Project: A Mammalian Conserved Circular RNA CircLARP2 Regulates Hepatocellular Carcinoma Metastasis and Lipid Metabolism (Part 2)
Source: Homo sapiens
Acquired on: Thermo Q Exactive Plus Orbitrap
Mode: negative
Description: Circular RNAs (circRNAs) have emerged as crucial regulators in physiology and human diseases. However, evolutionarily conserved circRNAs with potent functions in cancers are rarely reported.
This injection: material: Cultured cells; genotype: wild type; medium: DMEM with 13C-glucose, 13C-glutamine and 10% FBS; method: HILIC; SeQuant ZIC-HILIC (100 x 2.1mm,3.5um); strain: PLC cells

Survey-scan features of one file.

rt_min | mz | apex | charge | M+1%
7.81 | 402.894 | 1.3e6 | - | -
7.81 | 222.841 | 1.1e6 | - | -
7.93 | 724.873 | 1.2e6 | 1 | 14
7.95 | 116.921 | 1.1e6 | - | -
8.02 | 238.932 | 1.6e6 | - | -
8.02 | 374.906 | 1.1e6 | - | -
8.18 | 337.311 | 1.9e6 | 1 | 26
8.18 | 311.295 | 1.1e6 | 1 | 24
8.23 | 112.985 | 1.7e7 | - | -
8.23 | 248.960 | 1.4e7 | 1 | 5
8.23 | 316.948 | 1.1e7 | - | -
8.23 | 384.935 | 6.5e6 | - | -
8.23 | 452.923 | 6.1e6 | 1 | 8
8.23 | 180.973 | 4.9e6 | - | -
8.23 | 520.910 | 4.9e6 | 1 | 10
8.23 | 588.898 | 3.9e6 | 1 | 11
8.23 | 656.885 | 2.1e6 | 1 | 12
8.23 | 116.921 | 1.4e6 | - | -
8.23 | 724.873 | 1.3e6 | - | -
8.33 | 666.451 | 1.2e6 | 1 | 45
8.60 | 719.535 | 2.6e6 | 1 | 44
8.62 | 745.551 | 3.2e6 | 1 | 46
8.71 | 316.948 | 1.9e6 | 1 | 6
8.72 | 112.985 | 7.0e6 | - | -
8.72 | 180.973 | 1.5e6 | - | -
8.73 | 248.960 | 3.2e6 | 1 | 5
8.76 | 365.342 | 3.8e6 | 1 | 24
8.76 | 369.356 | 1.2e6 | 1 | 26
8.78 | 339.327 | 1.2e6 | 1 | 24
8.87 | 733.551 | 1.9e6 | 1 | 41
8.87 | 554.479 | 1.2e6 | 1 | 37
8.90 | 580.495 | 1.9e6 | 1 | 38
8.90 | 762.508 | 1.7e6 | 1 | 52
8.96 | 720.497 | 4.6e6 | 1 | 44
8.96 | 788.523 | 2.5e6 | 1 | 53
8.96 | 791.533 | 1.5e6 | 1 | 53
8.96 | 723.507 | 1.3e6 | 1 | 43
8.96 | 829.571 | 1.9e6 | 1 | 51
8.96 | 826.561 | 1.5e6 | 1 | 54
8.96 | 839.604 | 1.3e6 | 1 | 74
8.97 | 746.513 | 1.8e6 | - | -
8.98 | 100.933 | 4.1e7 | - | -
8.98 | 115.921 | 1.0e7 | - | -
8.98 | 130.944 | 6.2e6 | 1 | 1
8.98 | 158.975 | 6.1e6 | 1 | 3
8.98 | 101.934 | 5.2e6 | 1 | 5
8.98 | 738.508 | 1.6e6 | 1 | 51
8.98 | 181.054 | 1.5e6 | 1 | 6
8.98 | 102.932 | 1.3e6 | 1 | 3
8.98 | 116.921 | 1.2e6 | - | -
8.98 | 712.492 | 1.1e6 | 1 | 45
8.99 | 473.400 | 3.5e6 | 1 | 35
9.06 | 764.524 | 1.9e6 | 1 | 53
9.06 | 738.508 | 2.4e6 | 1 | 48
9.10 | 746.513 | 1.5e6 | 1 | 49
9.13 | 747.566 | 2.8e6 | 1 | 46
9.19 | 740.524 | 1.4e6 | 1 | 50
9.20 | 714.508 | 1.1e6 | 1 | 50
9.25 | 748.529 | 2.5e6 | 1 | 46
9.25 | 751.538 | 1.1e6 | 1 | 45
9.28 | 722.513 | 6.4e6 | 1 | 45
9.28 | 725.523 | 1.8e6 | 1 | 42
9.33 | 367.358 | 1.5e6 | 1 | 26
9.34 | 790.539 | 1.8e6 | 1 | 49
9.36 | 100.933 | 8.9e6 | - | -
9.36 | 115.921 | 3.1e6 | - | -
9.36 | 130.944 | 1.4e6 | 1 | 1
9.36 | 672.498 | 1.3e6 | 1 | 41
9.36 | 158.975 | 1.2e6 | 1 | 4
9.36 | 101.934 | 1.2e6 | 1 | 6
9.39 | 582.510 | 3.7e6 | 1 | 39
9.39 | 594.551 | 1.5e6 | 1 | 39
9.39 | 592.544 | 1.3e6 | 1 | 44
9.39 | 596.557 | 1.1e6 | 1 | 35
9.41 | 748.529 | 1.1e6 | 1 | 50
9.53 | 766.539 | 3.6e6 | 1 | 50
9.59 | 742.540 | 2.2e6 | 1 | 48
9.59 | 745.550 | 1.7e6 | 1 | 46
9.62 | 716.524 | 2.3e6 | 1 | 47
9.69 | 788.582 | 1.6e6 | 1 | 48
9.72 | 750.544 | 3.2e6 | 1 | 47
9.79 | 790.597 | 1.5e6 | 1 | 49
9.83 | 726.545 | 1.1e6 | 1 | 47
9.85 | 700.529 | 2.6e6 | 1 | 44
9.86 | 100.933 | 1.9e7 | - | -
9.86 | 130.944 | 2.9e6 | - | -
9.86 | 158.975 | 2.4e6 | 1 | 3
9.86 | 101.934 | 2.4e6 | 1 | 5
9.87 | 112.985 | 3.2e6 | 1 | 2
10.10 | 116.921 | 1.1e6 | - | -
10.11 | 744.555 | 1.5e6 | 1 | 49
10.25 | 158.975 | 6.5e6 | - | -
10.25 | 116.921 | 1.4e6 | - | -
10.46 | 116.921 | 1.3e6 | - | -
10.50 | 116.921 | 1.3e6 | - | -
10.53 | 116.921 | 1.4e6 | 1 | 11
10.55 | 115.921 | 1.1e7 | - | -
10.56 | 100.933 | 4.6e7 | - | -
10.56 | 248.960 | 1.4e7 | 1 | 5
10.56 | 316.948 | 1.1e7 | - | -
10.56 | 130.944 | 9.2e6 | - | -
10.56 | 384.935 | 6.7e6 | - | -
10.56 | 452.923 | 6.2e6 | - | -
10.56 | 101.934 | 5.9e6 | - | -
10.56 | 180.973 | 5.2e6 | 1 | 4
10.56 | 520.910 | 5.0e6 | 1 | 10
10.56 | 588.898 | 3.9e6 | - | -
10.56 | 306.919 | 1.7e6 | 1 | 7
10.56 | 198.931 | 1.5e6 | - | -
10.56 | 238.932 | 1.5e6 | - | -
10.56 | 724.873 | 1.4e6 | - | -
10.56 | 131.944 | 1.1e6 | - | -
10.57 | 656.885 | 2.2e6 | - | -
10.63 | 857.676 | 1.6e6 | 1 | 56
10.79 | 102.932 | 1.7e6 | - | -
10.79 | 116.921 | 1.4e6 | 1 | 10
10.79 | 116.928 | 2.5e6 | - | -
10.79 | 131.944 | 1.1e6 | - | -
10.84 | 724.873 | 2.0e6 | - | -
10.84 | 198.931 | 1.5e6 | - | -
10.92 | 102.932 | 1.6e6 | - | -
11.09 | 116.921 | 1.3e6 | - | -
11.13 | 116.921 | 1.2e6 | - | -
11.17 | 588.898 | 5.5e6 | 1 | 11
11.17 | 656.885 | 3.1e6 | 1 | 13
11.17 | 116.928 | 2.1e6 | - | -
11.17 | 792.860 | 1.4e6 | 1 | 18
11.17 | 510.881 | 1.4e6 | - | -
11.17 | 578.869 | 1.2e6 | 1 | 11
11.46 | 102.932 | 1.1e6 | - | -
11.48 | 116.921 | 1.1e6 | - | -
11.52 | 102.932 | 1.3e6 | 1 | 4
11.52 | 116.921 | 1.2e6 | - | -
11.67 | 465.304 | 3.0e6 | 1 | 32
11.67 | 102.932 | 1.2e6 | - | -
11.69 | 102.932 | 1.2e6 | - | -
11.73 | 102.932 | 1.2e6 | - | -
11.83 | 102.932 | 1.1e6 | - | -
11.84 | 724.873 | 2.6e6 | - | -
11.84 | 860.848 | 1.2e6 | - | -
11.89 | 656.885 | 3.9e6 | - | -
11.89 | 510.881 | 1.6e6 | - | -
11.90 | 102.932 | 1.1e6 | - | -
11.91 | 316.948 | 1.7e7 | - | -
11.91 | 384.935 | 1.0e7 | - | -
11.91 | 452.923 | 1.0e7 | - | -
11.91 | 520.910 | 8.1e6 | - | -
11.91 | 180.973 | 6.9e6 | - | -
11.91 | 306.919 | 2.8e6 | - | -
11.91 | 792.861 | 1.8e6 | - | -
11.91 | 116.928 | 1.8e6 | - | -
11.91 | 102.957 | 1.2e6 | - | -
11.91 | 129.976 | 1.2e6 | - | -
12.02 | 646.856 | 1.2e6 | - | -
12.04 | 442.894 | 1.7e6 | - | -
12.04 | 578.869 | 1.6e6 | - | -
12.04 | 374.906 | 1.6e6 | - | -
12.07 | 248.960 | 2.0e7 | - | -
12.07 | 238.932 | 2.3e6 | - | -
12.07 | 317.951 | 1.1e6 | - | -
12.09 | 112.985 | 2.2e7 | - | -
12.16 | 588.898 | 6.9e6 | - | -
12.53 | 883.535 | 3.2e6 | 1 | 57
12.53 | 887.548 | 3.1e6 | 1 | 74
12.53 | 116.921 | 1.1e6 | - | -
12.61 | 886.545 | 6.2e6 | - | -
12.67 | 857.519 | 1.6e6 | - | -
12.67 | 870.563 | 1.2e6 | 1 | 69
12.71 | 860.529 | 2.1e6 | - | -
13.56 | 160.892 | 1.8e6 | - | -
13.56 | 156.895 | 1.5e6 | - | -
13.56 | 116.921 | 1.3e6 | 1 | 8
13.59 | 885.551 | 1.1e7 | 1 | 53
13.59 | 181.054 | 9.5e6 | 1 | 7
13.59 | 888.561 | 9.4e6 | 1 | 50
13.59 | 900.601 | 6.0e6 | 1 | 77
13.59 | 899.597 | 5.8e6 | - | -
13.59 | 897.591 | 5.0e6 | - | -
13.59 | 898.594 | 4.8e6 | - | -
13.59 | 895.584 | 3.3e6 | 1 | 90
13.59 | 904.614 | 3.0e6 | 1 | 35
13.59 | 162.893 | 2.5e6 | - | -
13.59 | 197.049 | 2.4e6 | - | -
13.59 | 864.561 | 2.1e6 | - | -
13.59 | 195.033 | 1.9e6 | 1 | 8
13.59 | 893.577 | 1.9e6 | - | -
13.59 | 894.581 | 1.8e6 | - | -
13.59 | 159.894 | 1.6e6 | - | -
13.59 | 176.909 | 1.5e6 | - | -
13.59 | 953.538 | 1.1e6 | 1 | 62
13.59 | 173.909 | 1.1e6 | - | -
13.61 | 102.932 | 1.3e6 | - | -
13.62 | 161.894 | 1.1e6 | - | -
13.63 | 866.567 | 1.1e6 | - | -
13.65 | 750.528 | 1.2e6 | 1 | 38
13.67 | 384.935 | 6.4e6 | - | -
13.67 | 452.923 | 5.5e6 | - | -
13.67 | 520.910 | 4.4e6 | - | -
13.67 | 588.898 | 3.5e6 | 1 | 10
13.67 | 656.885 | 1.6e6 | 1 | 12
13.67 | 112.985 | 2.2e7 | 1 | 3
13.69 | 180.973 | 5.8e6 | 1 | 4
13.69 | 248.960 | 1.5e7 | - | -
13.69 | 316.948 | 1.2e7 | - | -
13.71 | 173.962 | 1.2e6 | - | -
13.71 | 245.984 | 1.2e6 | - | -
13.71 | 217.952 | 1.9e6 | - | -
13.74 | 396.891 | 4.2e6 | - | -
13.74 | 294.953 | 3.8e6 | 1 | 14
13.74 | 362.941 | 3.1e6 | 1 | 19
13.74 | 398.886 | 1.6e6 | - | -
13.75 | 158.978 | 2.2e7 | 1 | 2
13.75 | 226.966 | 8.2e6 | 1 | 11
13.75 | 328.904 | 4.3e6 | 1 | 5
13.75 | 144.999 | 1.5e6 | - | -
13.75 | 159.979 | 2.8e6 | 1 | 13
13.75 | 260.916 | 2.5e6 | 1 | 6
13.75 | 130.983 | 1.5e6 | 1 | 14
13.75 | 442.884 | 1.3e6 | 1 | 26
13.76 | 146.923 | 8.1e6 | 1 | 2
13.76 | 192.929 | 7.7e6 | 1 | 4
13.76 | 114.989 | 4.2e6 | 1 | 13
13.76 | 306.909 | 4.1e6 | 1 | 13
13.76 | 272.959 | 3.6e6 | 1 | 24
13.76 | 326.880 | 3.8e6 | - | -
13.76 | 102.933 | 3.3e6 | - | -
13.76 | 340.859 | 2.8e6 | - | -
13.76 | 328.876 | 2.6e6 | - | -
13.76 | 342.855 | 2.1e6 | - | -
13.76 | 104.929 | 1.4e6 | - | -
13.76 | 292.930 | 1.2e6 | 1 | 12
13.76 | 282.890 | 1.1e6 | - | -
13.77 | 458.862 | 2.4e6 | 1 | 13
13.77 | 288.936 | 1.1e7 | 1 | 15
13.77 | 538.805 | 1.5e6 | 1 | 22
13.77 | 470.817 | 1.3e6 | 1 | 22
13.78 | 174.956 | 8.5e7 | 1 | 3
13.78 | 322.887 | 1.4e7 | - | -
13.78 | 160.977 | 1.1e7 | 1 | 3
13.78 | 189.008 | 8.6e6 | 1 | 5
13.78 | 242.943 | 7.5e6 | 1 | 5
13.78 | 324.882 | 5.3e6 | 1 | 8
13.78 | 452.845 | 4.9e6 | 1 | 12
13.78 | 390.874 | 3.8e6 | 1 | 7
13.78 | 146.961 | 2.7e6 | - | -
13.78 | 308.906 | 2.5e6 | - | -
13.78 | 310.931 | 2.3e6 | 1 | 7
13.78 | 588.820 | 2.2e6 | 1 | 14
13.78 | 278.897 | 2.0e6 | - | -
13.78 | 323.883 | 1.9e6 | 1 | 14
13.78 | 178.949 | 1.8e6 | - | -
13.78 | 418.894 | 1.7e6 | 1 | 21
13.78 | 276.881 | 1.6e6 | - | -
13.78 | 650.790 | 1.3e6 | 1 | 23
13.78 | 508.876 | 1.3e6 | - | -
13.78 | 582.803 | 1.2e6 | 1 | 22
13.78 | 304.914 | 4.3e7 | 1 | 6
13.78 | 434.872 | 6.9e6 | 1 | 8
13.78 | 372.901 | 5.2e6 | 1 | 8
13.78 | 502.859 | 4.2e6 | 1 | 11
13.78 | 440.889 | 4.0e6 | 1 | 9
13.78 | 520.832 | 3.5e6 | 1 | 12
13.78 | 570.847 | 2.7e6 | 1 | 11
13.78 | 319.889 | 2.0e6 | - | -
13.78 | 564.830 | 1.4e6 | - | -
13.78 | 146.997 | 1.4e6 | - | -
13.78 | 632.817 | 1.3e6 | - | -
13.82 | 378.918 | 1.4e6 | - | -
13.84 | 180.973 | 1.8e6 | - | -
13.86 | 195.033 | 1.2e6 | 1 | 8
13.86 | 146.966 | 1.2e6 | - | -
13.87 | 164.927 | 1.6e6 | - | -
13.89 | 248.960 | 2.0e6 | - | -
13.89 | 316.948 | 1.5e6 | - | -
13.90 | 116.928 | 2.2e7 | - | -
13.90 | 200.859 | 4.1e6 | - | -
13.90 | 134.895 | 3.1e6 | - | -
13.90 | 117.929 | 2.5e6 | 1 | 8
13.90 | 199.851 | 2.2e6 | 1 | 23
13.90 | 114.934 | 1.2e6 | - | -
13.91 | 246.075 | 1.8e6 | 2 | 28
13.91 | 192.993 | 1.9e6 | - | -
13.91 | 144.923 | 1.6e6 | - | -
13.92 | 134.865 | 7.1e6 | - | -
13.92 | 136.863 | 2.1e6 | - | -
13.92 | 224.062 | 1.9e6 | 2 | 21
13.92 | 245.067 | 1.3e6 | 2 | 30
13.93 | 132.868 | 7.0e6 | - | -
13.93 | 238.077 | 4.4e6 | 2 | 23
13.95 | 150.983 | 1.6e6 | - | -
13.97 | 206.973 | 1.6e6 | - | -
13.97 | 178.978 | 6.4e6 | - | -
14.03 | 239.949 | 1.6e6 | - | -
14.04 | 221.947 | 5.7e6 | - | -
14.04 | 211.918 | 1.8e6 | - | -
14.04 | 177.957 | 1.1e6 | - | -
14.07 | 125.873 | 9.6e6 | - | -
14.07 | 145.931 | 7.1e6 | 1 | 3
14.07 | 127.870 | 6.2e6 | - | -
14.07 | 205.840 | 5.4e6 | - | -
14.07 | 249.978 | 5.4e6 | - | -
14.07 | 207.837 | 5.1e6 | - | -
14.07 | 215.868 | 3.6e6 | - | -
14.07 | 135.902 | 2.8e6 | - | -
14.07 | 209.834 | 1.6e6 | - | -
14.07 | 163.847 | 1.6e6 | - | -
14.07 | 239.903 | 1.5e6 | - | -
14.10 | 161.850 | 1.6e6 | - | -
14.10 | 187.874 | 1.2e6 | - | -
14.12 | 217.865 | 2.2e6 | - | -
14.13 | 197.902 | 1.7e6 | - | -
14.15 | 235.926 | 7.3e6 | - | -
14.15 | 207.931 | 5.5e6 | - | -
14.16 | 225.897 | 2.7e6 | - | -
14.17 | 352.854 | 2.2e6 | 1 | 8
